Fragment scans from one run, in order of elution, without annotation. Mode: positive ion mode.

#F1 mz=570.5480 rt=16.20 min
strong (>30%): 272.281 570.555
medium (5-30%): 225.167 254.259 328.339 553.403
weak (<5%): 135.034 271.271 496.570 552.496

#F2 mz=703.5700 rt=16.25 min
strong (>30%): 184.034
medium (5-30%): 185.041 186.030 684.619 685.599

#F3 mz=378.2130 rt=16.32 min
strong (>30%): 99.083 115.154 157.137 360.269 361.249 369.177
medium (5-30%): 97.083 113.155 248.277 343.113

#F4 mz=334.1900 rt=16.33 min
strong (>30%): 215.169 316.189 317.176
medium (5-30%): 97.113 99.107 113.095 115.127 157.105 169.144 171.112

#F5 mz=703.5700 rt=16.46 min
strong (>30%): 184.071
medium (5-30%): 185.042 186.065 684.621 685.622
weak (<5%): 645.419 671.524

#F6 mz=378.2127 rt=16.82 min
strong (>30%): 97.055 99.101 115.112 157.168 248.092 360.401 361.225
medium (5-30%): 123.076 318.099 359.327

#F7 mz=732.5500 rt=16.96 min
strong (>30%): 184.066 185.048 715.631
medium (5-30%): 186.053 591.611 714.687
weak (<5%): 592.712 697.434

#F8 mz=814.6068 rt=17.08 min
strong (>30%): 146.982 184.074 631.470
medium (5-30%): 609.489 755.461 814.599
weak (<5%): 125.001

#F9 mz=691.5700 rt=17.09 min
strong (>30%): 184.074
medium (5-30%): 185.077 186.078
weak (<5%): 125.000

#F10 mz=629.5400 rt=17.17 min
strong (>30%): 341.338 342.296
medium (5-30%): 269.226 270.232 343.270
weak (<5%): 203.141

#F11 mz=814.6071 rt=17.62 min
strong (>30%): 184.074 502.329
medium (5-30%): 125.000 443.257 503.333 504.345 814.597
weak (<5%): 131.086 524.312 526.322

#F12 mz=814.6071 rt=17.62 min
strong (>30%): 756.622
medium (5-30%): 502.334 544.330 673.010 673.695 674.506 754.612 755.641 782.651
weak (<5%): 796.557

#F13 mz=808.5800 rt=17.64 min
strong (>30%): 184.087 748.544
medium (5-30%): 185.023 624.529 747.582 749.492

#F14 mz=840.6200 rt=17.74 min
strong (>30%): 780.732 781.668 808.751
medium (5-30%): 184.104 502.536 657.711 782.762 804.657 822.689 823.663

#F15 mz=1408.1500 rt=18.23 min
strong (>30%): 703.790 704.693 886.927 887.803
medium (5-30%): 705.649 886.309 888.746
weak (<5%): 718.729

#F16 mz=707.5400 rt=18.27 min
strong (>30%): 184.061
medium (5-30%): 185.049 186.046
weak (<5%): 688.672 689.704

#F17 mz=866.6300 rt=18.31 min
strong (>30%): 808.693
medium (5-30%): 806.451 807.559 828.554 834.765 848.727
weak (<5%): 522.649 735.518 829.582

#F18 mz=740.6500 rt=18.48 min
strong (>30%): 184.024
medium (5-30%): 185.020 186.024 710.776 721.734 722.681
weak (<5%): 599.549

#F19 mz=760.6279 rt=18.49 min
strong (>30%): 577.565 701.558
medium (5-30%): 146.982 184.074 185.078 578.568
weak (<5%): 702.564 760.633

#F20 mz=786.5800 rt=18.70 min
strong (>30%): 184.074 185.078 186.078
medium (5-30%): 187.082
weak (<5%): 125.000 645.487

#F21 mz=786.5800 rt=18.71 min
strong (>30%): 184.064 185.044 186.070 743.587
medium (5-30%): 187.056 645.572

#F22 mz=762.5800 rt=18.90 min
strong (>30%): 184.074 185.077 186.078
medium (5-30%): 187.082
weak (<5%): 125.000

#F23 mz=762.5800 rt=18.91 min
strong (>30%): 184.073 185.057 186.076
medium (5-30%): 187.098

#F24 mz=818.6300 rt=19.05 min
strong (>30%): 184.081
medium (5-30%): 759.609 760.567 780.654
weak (<5%): 781.653 801.796

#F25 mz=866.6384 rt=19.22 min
strong (>30%): 806.658 808.717
medium (5-30%): 502.384 504.497 584.474 781.613 807.921
weak (<5%): 601.675 848.638

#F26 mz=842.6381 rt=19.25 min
strong (>30%): 146.982 184.074 659.502
medium (5-30%): 513.236 637.523 783.493
weak (<5%): 564.445 583.207 639.108 711.098

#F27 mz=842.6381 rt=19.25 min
strong (>30%): 783.636 784.702
medium (5-30%): 659.644

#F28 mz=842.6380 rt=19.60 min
strong (>30%): 783.601 784.644
medium (5-30%): 184.131 782.631 842.637
weak (<5%): 659.663

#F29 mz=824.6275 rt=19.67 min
strong (>30%): 184.074
medium (5-30%): 162.956 164.955 185.078 198.090 641.576 765.473
weak (<5%): 125.001 283.265

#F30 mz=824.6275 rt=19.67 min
strong (>30%): 765.542
medium (5-30%): 544.425 641.605 764.599 766.671 792.736
weak (<5%): 184.083

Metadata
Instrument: LTQ Velos ETD
This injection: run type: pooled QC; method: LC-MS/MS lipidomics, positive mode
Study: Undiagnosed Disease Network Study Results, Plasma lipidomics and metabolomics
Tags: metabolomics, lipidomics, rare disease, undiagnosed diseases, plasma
